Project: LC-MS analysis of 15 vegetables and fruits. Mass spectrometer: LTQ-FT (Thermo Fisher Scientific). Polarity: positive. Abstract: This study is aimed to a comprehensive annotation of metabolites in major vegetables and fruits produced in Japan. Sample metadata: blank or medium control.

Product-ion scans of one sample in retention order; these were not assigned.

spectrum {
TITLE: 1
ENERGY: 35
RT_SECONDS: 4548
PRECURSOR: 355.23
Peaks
261.14: 3
267.06: 3
309.41: 2
313.76: 50
314.46: 3
319.11: 3
327.29: 3
331.73: 8
337.25: 100
338.26: 2
}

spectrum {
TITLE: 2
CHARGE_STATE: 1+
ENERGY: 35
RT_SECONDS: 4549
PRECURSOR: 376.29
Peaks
121.02: 9
126.87: 8
153.04: 9
215.06: 13
305.39: 25
306.26: 13
308.44: 18
313.30: 19
319.31: 10
320.02: 12
327.27: 23
331.31: 12
340.09: 19
341.17: 75
344.98: 22
345.84: 8
357.97: 43
359.21: 100
}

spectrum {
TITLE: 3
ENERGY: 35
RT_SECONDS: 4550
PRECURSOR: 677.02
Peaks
300.26: 75
353.38: 49
382.40: 32
417.08: 34
456.86: 40
508.97: 35
525.08: 34
547.57: 100
577.56: 57
582.66: 58
585.40: 31
631.71: 44
635.79: 37
645.79: 45
658.19: 72
659.66: 74
668.41: 44
673.65: 32
}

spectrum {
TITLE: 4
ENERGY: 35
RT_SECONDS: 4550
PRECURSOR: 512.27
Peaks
201.05: 26
239.45: 18
279.19: 37
300.92: 14
355.45: 20
368.37: 20
407.27: 16
414.43: 13
416.11: 20
423.87: 54
452.39: 32
466.27: 17
467.06: 13
477.33: 16
480.90: 24
494.41: 82
495.25: 100
502.53: 19
}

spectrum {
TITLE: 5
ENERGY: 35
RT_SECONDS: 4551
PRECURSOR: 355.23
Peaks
225.15: 3
266.96: 3
297.16: 2
309.22: 2
313.86: 46
319.29: 3
327.14: 3
330.88: 2
331.53: 6
332.34: 3
337.19: 100
}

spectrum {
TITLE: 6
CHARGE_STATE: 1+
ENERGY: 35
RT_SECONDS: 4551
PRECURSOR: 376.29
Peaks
123.02: 13
128.99: 7
268.73: 12
277.22: 11
280.45: 8
305.38: 53
308.38: 12
313.23: 14
320.17: 8
327.18: 21
335.02: 9
340.02: 12
341.23: 76
344.10: 8
345.19: 22
347.82: 14
358.15: 45
359.12: 100
}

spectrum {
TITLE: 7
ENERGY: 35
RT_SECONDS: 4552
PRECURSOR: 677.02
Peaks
234.86: 36
237.38: 59
365.38: 37
399.20: 42
400.91: 52
424.40: 32
457.42: 45
491.76: 34
589.26: 100
604.23: 64
625.72: 40
631.59: 38
656.11: 48
657.38: 41
658.54: 67
667.42: 61
668.42: 44
676.71: 74
}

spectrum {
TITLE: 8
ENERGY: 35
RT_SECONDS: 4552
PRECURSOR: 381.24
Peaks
293.16: 4
308.32: 41
321.18: 3
323.13: 3
335.11: 7
336.46: 4
339.72: 3
345.33: 7
352.97: 3
363.20: 100
364.20: 9
}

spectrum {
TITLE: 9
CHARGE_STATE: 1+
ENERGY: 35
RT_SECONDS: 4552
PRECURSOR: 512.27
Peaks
266.02: 14
279.45: 11
301.25: 17
323.03: 12
355.05: 9
364.25: 14
371.19: 11
372.14: 27
379.36: 14
399.07: 8
413.01: 10
428.35: 10
456.56: 9
466.15: 10
477.44: 10
493.94: 29
495.00: 100
512.07: 14
}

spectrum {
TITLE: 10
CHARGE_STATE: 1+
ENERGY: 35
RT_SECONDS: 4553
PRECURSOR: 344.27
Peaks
280.22: 4
295.16: 2
298.18: 7
308.22: 5
326.21: 100
327.13: 6
}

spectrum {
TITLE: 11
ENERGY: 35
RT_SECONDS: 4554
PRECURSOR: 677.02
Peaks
296.89: 23
297.86: 21
308.19: 25
309.18: 29
315.22: 34
347.29: 44
483.58: 18
547.57: 19
551.44: 19
570.91: 25
603.31: 100
616.38: 24
617.36: 35
630.62: 20
632.29: 18
641.36: 27
645.53: 67
658.47: 20
}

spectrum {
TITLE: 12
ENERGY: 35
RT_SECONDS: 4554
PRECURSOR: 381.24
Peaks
123.02: 2
237.18: 2
240.58: 2
250.95: 3
275.24: 3
308.32: 41
321.11: 4
323.23: 3
336.41: 3
337.34: 2
340.07: 9
345.29: 3
353.49: 3
362.25: 4
363.22: 100
364.00: 5
364.61: 3
372.72: 2
}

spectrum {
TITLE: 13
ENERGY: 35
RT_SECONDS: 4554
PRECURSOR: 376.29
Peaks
137.07: 11
157.06: 8
260.97: 9
276.30: 8
305.41: 38
313.12: 8
318.45: 9
319.19: 24
327.07: 11
334.96: 10
341.22: 100
344.13: 9
345.08: 14
348.52: 12
357.84: 14
358.59: 15
359.21: 83
361.20: 14
}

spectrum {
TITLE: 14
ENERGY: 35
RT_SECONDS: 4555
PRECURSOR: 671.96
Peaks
220.76: 47
271.21: 31
275.22: 50
365.26: 49
366.89: 31
455.14: 94
513.00: 37
525.24: 96
567.28: 58
576.30: 30
622.91: 43
625.71: 98
636.58: 29
641.16: 49
642.52: 70
643.39: 54
653.34: 100
654.41: 46
}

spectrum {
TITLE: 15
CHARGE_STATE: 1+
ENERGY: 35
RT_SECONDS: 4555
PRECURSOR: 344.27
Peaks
280.23: 4
295.28: 2
298.05: 10
308.30: 6
326.15: 100
327.21: 6
}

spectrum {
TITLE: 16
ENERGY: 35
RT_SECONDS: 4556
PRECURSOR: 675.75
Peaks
209.01: 19
306.97: 12
323.32: 16
344.85: 13
354.28: 14
361.93: 13
442.32: 16
455.21: 18
482.40: 12
558.30: 23
576.81: 23
592.58: 16
602.62: 22
629.55: 33
630.80: 20
640.38: 28
657.80: 100
675.62: 16
}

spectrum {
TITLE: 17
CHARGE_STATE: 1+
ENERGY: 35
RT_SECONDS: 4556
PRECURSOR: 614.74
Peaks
220.92: 25
265.34: 27
307.39: 100
308.35: 22
327.25: 34
349.78: 23
375.31: 22
385.29: 19
510.10: 19
557.57: 22
565.38: 27
569.40: 28
573.16: 35
578.73: 25
585.16: 27
591.68: 24
596.17: 51
597.08: 51
}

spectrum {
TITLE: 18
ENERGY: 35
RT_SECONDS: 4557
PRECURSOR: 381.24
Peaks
285.21: 2
308.34: 34
321.19: 2
323.23: 2
335.22: 4
336.97: 2
339.93: 2
353.31: 3
363.26: 100
364.30: 5
371.86: 3
}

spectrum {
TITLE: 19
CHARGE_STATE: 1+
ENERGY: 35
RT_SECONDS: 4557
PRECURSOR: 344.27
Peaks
280.29: 6
298.13: 8
308.27: 4
326.20: 100
327.15: 4
}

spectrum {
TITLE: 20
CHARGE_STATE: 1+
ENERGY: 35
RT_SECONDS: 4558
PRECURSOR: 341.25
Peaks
307.20: 4
325.21: 100
}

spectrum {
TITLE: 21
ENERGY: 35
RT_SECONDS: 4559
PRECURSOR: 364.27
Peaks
111.13: 5
119.13: 5
135.06: 11
150.93: 6
152.50: 14
175.07: 6
191.15: 5
194.09: 6
276.42: 9
302.06: 7
320.87: 11
323.08: 12
328.91: 11
332.94: 14
346.09: 100
347.15: 37
349.23: 8
354.99: 12
}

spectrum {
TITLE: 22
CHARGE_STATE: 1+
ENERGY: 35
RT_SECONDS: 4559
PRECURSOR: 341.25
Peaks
134.98: 4
136.06: 2
248.15: 6
306.17: 5
314.29: 2
324.19: 100
325.20: 2
}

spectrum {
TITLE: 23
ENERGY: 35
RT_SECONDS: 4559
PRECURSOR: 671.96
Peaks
217.25: 34
327.34: 36
339.32: 30
353.08: 54
397.23: 36
403.43: 42
408.54: 31
455.01: 84
473.28: 69
483.29: 52
565.51: 28
567.15: 49
612.17: 39
613.00: 44
621.52: 25
625.45: 29
627.68: 42
653.21: 100
}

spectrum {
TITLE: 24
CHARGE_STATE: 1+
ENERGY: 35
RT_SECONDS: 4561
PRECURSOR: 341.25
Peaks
307.25: 4
325.21: 100
}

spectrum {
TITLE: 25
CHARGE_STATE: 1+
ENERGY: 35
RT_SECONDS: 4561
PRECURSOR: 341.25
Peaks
120.95: 3
135.02: 2
146.96: 2
247.15: 2
248.23: 2
293.18: 2
301.06: 2
324.25: 100
}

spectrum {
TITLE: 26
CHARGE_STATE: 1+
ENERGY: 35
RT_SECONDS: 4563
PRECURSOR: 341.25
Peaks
307.20: 4
325.21: 100
}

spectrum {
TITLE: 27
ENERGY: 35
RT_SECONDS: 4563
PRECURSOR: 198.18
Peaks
66.80: 19
68.90: 46
78.95: 25
80.88: 52
82.95: 100
85.93: 22
92.89: 40
94.95: 49
96.87: 100
99.94: 33
106.87: 55
109.01: 17
111.10: 21
113.97: 37
120.90: 53
125.02: 24
127.93: 25
180.05: 21
}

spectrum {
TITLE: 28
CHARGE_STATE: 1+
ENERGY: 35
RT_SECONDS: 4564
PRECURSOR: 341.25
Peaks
135.05: 2
248.16: 3
293.15: 2
306.16: 3
323.16: 2
324.26: 100
}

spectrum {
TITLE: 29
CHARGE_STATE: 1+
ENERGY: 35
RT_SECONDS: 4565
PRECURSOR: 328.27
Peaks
129.00: 5
211.91: 3
213.99: 4
228.12: 4
242.01: 2
249.42: 3
250.27: 4
251.88: 2
282.13: 10
283.07: 2
292.29: 5
293.10: 3
297.12: 2
307.64: 2
310.17: 100
311.17: 13
328.18: 3
}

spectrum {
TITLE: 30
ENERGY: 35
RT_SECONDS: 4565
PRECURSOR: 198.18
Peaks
66.83: 18
68.91: 48
71.79: 22
78.87: 17
80.83: 50
82.82: 100
92.87: 48
94.91: 52
96.94: 94
99.93: 42
106.93: 59
110.97: 35
113.98: 18
121.03: 38
124.98: 19
128.01: 24
163.05: 17
180.17: 27
}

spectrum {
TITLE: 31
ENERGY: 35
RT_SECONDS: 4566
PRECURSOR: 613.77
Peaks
221.11: 19
306.39: 42
307.41: 26
308.44: 35
309.28: 33
349.14: 34
398.91: 21
414.93: 44
427.72: 44
440.36: 25
455.26: 27
496.12: 26
525.54: 44
567.64: 54
581.59: 22
595.08: 100
595.72: 58
607.61: 20
}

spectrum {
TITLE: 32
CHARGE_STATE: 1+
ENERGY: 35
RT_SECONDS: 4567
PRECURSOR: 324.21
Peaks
212.10: 3
268.23: 100
}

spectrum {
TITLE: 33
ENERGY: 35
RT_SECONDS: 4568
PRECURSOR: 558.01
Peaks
306.13: 8
337.35: 9
340.23: 7
369.33: 7
380.34: 12
461.05: 6
471.00: 8
486.61: 15
487.28: 49
511.42: 7
516.78: 100
521.04: 15
522.42: 10
526.95: 7
534.08: 8
539.24: 45
539.97: 18
541.23: 11
}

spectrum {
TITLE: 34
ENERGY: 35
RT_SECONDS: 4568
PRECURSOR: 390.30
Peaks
313.96: 3
323.42: 3
335.32: 8
341.17: 100
354.19: 3
355.09: 9
358.53: 3
359.14: 18
372.26: 7
373.05: 6
}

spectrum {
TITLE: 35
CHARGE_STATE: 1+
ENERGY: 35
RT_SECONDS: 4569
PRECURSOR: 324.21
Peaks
212.09: 4
268.10: 100
306.24: 2
}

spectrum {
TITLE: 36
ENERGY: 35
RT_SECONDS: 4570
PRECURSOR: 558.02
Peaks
181.08: 9
305.21: 10
321.10: 9
352.32: 8
367.19: 11
412.45: 10
454.22: 9
487.25: 100
488.09: 30
493.57: 8
516.72: 54
521.06: 11
528.73: 8
539.34: 66
540.15: 18
541.05: 14
549.06: 12
557.91: 19
}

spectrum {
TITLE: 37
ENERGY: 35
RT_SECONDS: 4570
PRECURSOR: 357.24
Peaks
132.97: 2
245.21: 2
263.21: 3
269.00: 2
283.07: 3
311.11: 2
315.16: 3
315.92: 7
321.22: 6
334.10: 2
339.23: 100
}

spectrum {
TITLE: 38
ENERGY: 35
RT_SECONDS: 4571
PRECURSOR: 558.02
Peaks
282.71: 10
313.27: 9
357.13: 10
407.22: 10
424.27: 9
440.46: 10
455.39: 11
487.14: 28
496.70: 18
499.10: 9
504.19: 9
516.16: 8
516.78: 100
521.16: 11
535.27: 15
539.24: 31
540.18: 18
541.30: 10
}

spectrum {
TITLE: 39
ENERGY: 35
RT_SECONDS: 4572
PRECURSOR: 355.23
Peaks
196.83: 2
225.03: 2
239.13: 2
267.01: 4
282.44: 3
313.25: 9
313.86: 37
331.73: 10
337.27: 100
}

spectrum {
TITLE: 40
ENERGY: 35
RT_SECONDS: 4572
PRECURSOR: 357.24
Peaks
187.15: 2
198.96: 2
245.14: 6
269.20: 2
283.26: 3
285.34: 4
296.96: 2
310.99: 5
315.76: 13
321.26: 9
339.28: 100
}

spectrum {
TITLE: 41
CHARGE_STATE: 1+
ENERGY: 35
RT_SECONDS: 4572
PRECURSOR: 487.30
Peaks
329.19: 3
363.96: 3
375.19: 39
399.52: 4
420.50: 3
426.17: 2
431.16: 100
445.80: 5
451.49: 3
459.72: 6
466.23: 3
469.17: 8
}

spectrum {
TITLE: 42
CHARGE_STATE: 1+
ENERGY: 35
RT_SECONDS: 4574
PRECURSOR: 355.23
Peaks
267.05: 2
313.71: 37
314.32: 5
319.23: 4
327.09: 2
331.39: 6
332.04: 2
337.23: 100
}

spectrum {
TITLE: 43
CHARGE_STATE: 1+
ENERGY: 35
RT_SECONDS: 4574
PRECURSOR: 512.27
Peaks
195.06: 24
239.58: 25
258.11: 31
295.42: 17
297.28: 52
311.31: 25
321.40: 17
327.39: 35
364.46: 18
370.86: 46
392.20: 31
412.30: 26
415.23: 19
441.07: 64
494.31: 68
495.32: 100
496.91: 21
497.60: 56
}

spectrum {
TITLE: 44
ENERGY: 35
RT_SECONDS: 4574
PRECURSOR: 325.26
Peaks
94.92: 3
129.01: 2
134.92: 2
169.03: 2
171.02: 3
183.09: 3
185.04: 3
197.13: 2
213.11: 3
247.27: 11
267.07: 7
268.21: 30
269.22: 100
279.13: 3
283.26: 3
289.17: 3
307.12: 40
308.27: 2
}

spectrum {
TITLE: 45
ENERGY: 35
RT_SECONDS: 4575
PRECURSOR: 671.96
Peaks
283.30: 100
293.20: 39
336.14: 53
455.09: 78
489.04: 30
512.63: 41
513.35: 87
545.54: 29
571.16: 37
596.97: 28
613.62: 55
624.58: 38
625.79: 78
635.15: 66
648.12: 29
653.29: 37
653.94: 56
655.41: 29
}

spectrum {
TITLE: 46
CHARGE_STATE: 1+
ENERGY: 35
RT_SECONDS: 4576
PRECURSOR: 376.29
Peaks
213.21: 7
213.92: 8
251.19: 9
263.06: 6
266.10: 7
291.41: 7
295.23: 10
305.32: 22
308.49: 7
313.20: 11
319.17: 11
327.29: 17
334.96: 12
341.07: 64
345.82: 8
355.47: 20
358.35: 52
359.31: 100
}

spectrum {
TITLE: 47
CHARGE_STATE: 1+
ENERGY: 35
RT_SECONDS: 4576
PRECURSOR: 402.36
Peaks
283.31: 100
384.38: 4
}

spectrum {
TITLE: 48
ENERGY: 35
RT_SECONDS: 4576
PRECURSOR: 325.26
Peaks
108.98: 4
122.86: 2
128.96: 3
142.96: 3
169.05: 4
170.94: 4
183.05: 3
213.03: 2
225.14: 5
247.16: 13
267.16: 5
268.20: 34
269.15: 100
284.08: 2
289.22: 4
306.58: 2
307.24: 35
308.23: 4
}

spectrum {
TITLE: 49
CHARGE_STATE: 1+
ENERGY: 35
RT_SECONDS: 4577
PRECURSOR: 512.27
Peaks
167.02: 14
240.01: 16
297.13: 15
308.81: 26
310.17: 11
318.00: 15
341.27: 12
377.02: 11
385.69: 42
388.16: 15
431.39: 19
467.13: 26
469.20: 33
480.91: 29
490.43: 15
493.61: 31
494.36: 88
495.14: 100
}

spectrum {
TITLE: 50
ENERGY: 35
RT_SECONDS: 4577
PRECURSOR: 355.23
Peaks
266.99: 5
309.26: 3
313.70: 46
314.46: 4
319.16: 2
331.84: 9
337.21: 100
}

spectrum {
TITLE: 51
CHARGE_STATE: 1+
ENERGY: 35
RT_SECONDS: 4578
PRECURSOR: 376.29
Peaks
154.98: 7
224.96: 10
262.24: 5
266.85: 6
305.36: 46
308.29: 10
313.06: 12
320.24: 10
325.20: 6
327.29: 25
331.19: 7
334.46: 8
340.76: 19
341.39: 52
345.13: 12
358.60: 100
359.39: 52
367.13: 8
}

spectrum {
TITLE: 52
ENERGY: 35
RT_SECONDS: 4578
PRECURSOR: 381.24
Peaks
307.49: 3
308.40: 25
323.12: 2
335.07: 4
353.43: 3
363.21: 100
364.24: 6
}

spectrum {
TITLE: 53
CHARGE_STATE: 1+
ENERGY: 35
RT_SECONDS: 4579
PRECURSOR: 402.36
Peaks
283.35: 100
}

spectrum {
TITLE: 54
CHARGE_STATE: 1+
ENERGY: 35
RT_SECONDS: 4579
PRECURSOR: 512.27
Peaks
176.68: 14
291.04: 17
336.89: 36
352.27: 31
368.00: 26
370.00: 34
371.21: 15
372.35: 15
385.64: 23
413.50: 25
438.39: 12
449.40: 54
468.38: 28
469.45: 17
476.97: 20
493.92: 100
495.25: 83
497.64: 15
}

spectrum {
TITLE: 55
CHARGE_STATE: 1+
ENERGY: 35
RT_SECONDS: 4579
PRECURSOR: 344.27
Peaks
280.23: 3
295.15: 2
298.14: 7
308.20: 5
326.16: 100
327.10: 3
}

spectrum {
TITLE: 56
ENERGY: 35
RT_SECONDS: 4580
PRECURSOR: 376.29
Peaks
154.96: 17
159.19: 11
177.08: 11
179.07: 11
227.41: 15
288.15: 20
305.43: 62
308.42: 38
320.21: 40
327.18: 100
330.87: 12
332.46: 20
340.09: 25
341.15: 77
342.30: 12
344.14: 14
358.36: 98
359.22: 81
}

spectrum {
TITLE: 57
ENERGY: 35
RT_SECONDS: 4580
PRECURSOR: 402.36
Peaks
283.23: 100
}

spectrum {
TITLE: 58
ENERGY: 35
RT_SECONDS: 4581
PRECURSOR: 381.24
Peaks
209.18: 2
220.96: 2
308.37: 38
323.11: 2
335.14: 3
353.21: 3
363.23: 100
364.38: 8
}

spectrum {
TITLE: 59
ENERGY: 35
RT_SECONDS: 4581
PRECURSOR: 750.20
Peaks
219.00: 15
359.60: 31
367.44: 31
378.92: 20
409.44: 21
449.29: 34
559.37: 32
632.12: 42
652.44: 28
659.82: 24
670.77: 23
704.45: 68
706.56: 19
731.32: 100
732.38: 45
733.73: 49
741.42: 23
743.84: 60
}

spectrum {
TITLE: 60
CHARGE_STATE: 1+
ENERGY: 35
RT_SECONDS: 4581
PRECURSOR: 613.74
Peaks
200.86: 22
220.82: 23
258.10: 41
306.28: 25
307.39: 100
325.36: 26
331.60: 23
348.90: 29
396.89: 29
410.65: 22
455.02: 43
508.83: 38
523.07: 27
554.37: 22
572.00: 27
595.32: 85
596.33: 56
605.80: 25
}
